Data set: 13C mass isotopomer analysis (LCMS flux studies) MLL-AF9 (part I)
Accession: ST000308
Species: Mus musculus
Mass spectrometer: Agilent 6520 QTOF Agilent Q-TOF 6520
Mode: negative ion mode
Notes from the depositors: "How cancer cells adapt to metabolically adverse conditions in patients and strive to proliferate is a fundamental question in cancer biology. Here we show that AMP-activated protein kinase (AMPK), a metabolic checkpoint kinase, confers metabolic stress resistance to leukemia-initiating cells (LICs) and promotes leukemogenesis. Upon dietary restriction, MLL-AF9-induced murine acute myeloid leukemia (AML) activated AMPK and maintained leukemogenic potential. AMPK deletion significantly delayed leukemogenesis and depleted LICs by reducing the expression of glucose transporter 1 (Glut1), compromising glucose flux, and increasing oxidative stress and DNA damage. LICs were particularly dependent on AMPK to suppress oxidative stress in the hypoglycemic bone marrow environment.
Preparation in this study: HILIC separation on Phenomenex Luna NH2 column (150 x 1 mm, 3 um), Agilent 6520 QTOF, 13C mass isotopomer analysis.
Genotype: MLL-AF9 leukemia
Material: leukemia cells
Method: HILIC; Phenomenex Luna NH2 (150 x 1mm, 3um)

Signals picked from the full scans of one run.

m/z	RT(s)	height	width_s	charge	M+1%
657.575	1727	1.3e3	5	-	-
316.061	1727	1.2e3	51	-	-
717.508	1727	1.2e3	30	-	-
674.484	1728	5.0e3	125	-	-
822.579	1728	2.4e3	40	-	-
289.061	1728	2.0e3	20	-	-
667.182	1728	1.8e3	22	-	-
208.934	1728	1.5e3	77	-	-
271.101	1728	1.4e3	15	-	-
447.231	1728	1.2e3	14	-	-
719.217	1729	4.8e3	36	1	58
703.516	1729	2.4e3	162	-	-
771.541	1729	1.6e3	14	-	-
592.403	1729	1.5e3	70	-	-
829.953	1729	1.4e3	37	-	-
326.032	1730	2.6e3	9	-	-
722.201	1730	2.3e3	24	-	-
723.194	1730	1.5e3	27	-	-
618.422	1731	2.4e3	31	-	-
619.430	1731	2.2e3	65	-	-
347.086	1731	1.4e3	9	-	-
653.112	1731	1.4e3	8	1	57
850.645	1731	1.4e3	71	-	-
276.931	1731	1.2e3	32	-	-
721.218	1732	1.6e3	28	-	-
826.557	1732	1.5e3	41	-	-
691.490	1732	1.3e3	51	-	-
256.234	1732	1.2e3	78	-	-
329.091	1733	1.7e3	33	-	-
1048.214	1733	1.3e3	33	-	-
227.200	1735	1.7e3	30	-	-
871.688	1735	1.3e3	57	-	-
617.418	1736	5.3e3	57	-	-
259.923	1736	1.6e3	11	-	-
689.507	1736	1.4e3	9	-	-
332.914	1736	1.2e3	14	-	-
780.542	1737	1.8e3	74	-	-
1045.211	1737	1.5e3	44	-	-
727.522	1737	1.2e3	26	-	-
673.250	1738	2.9e3	31	1	54
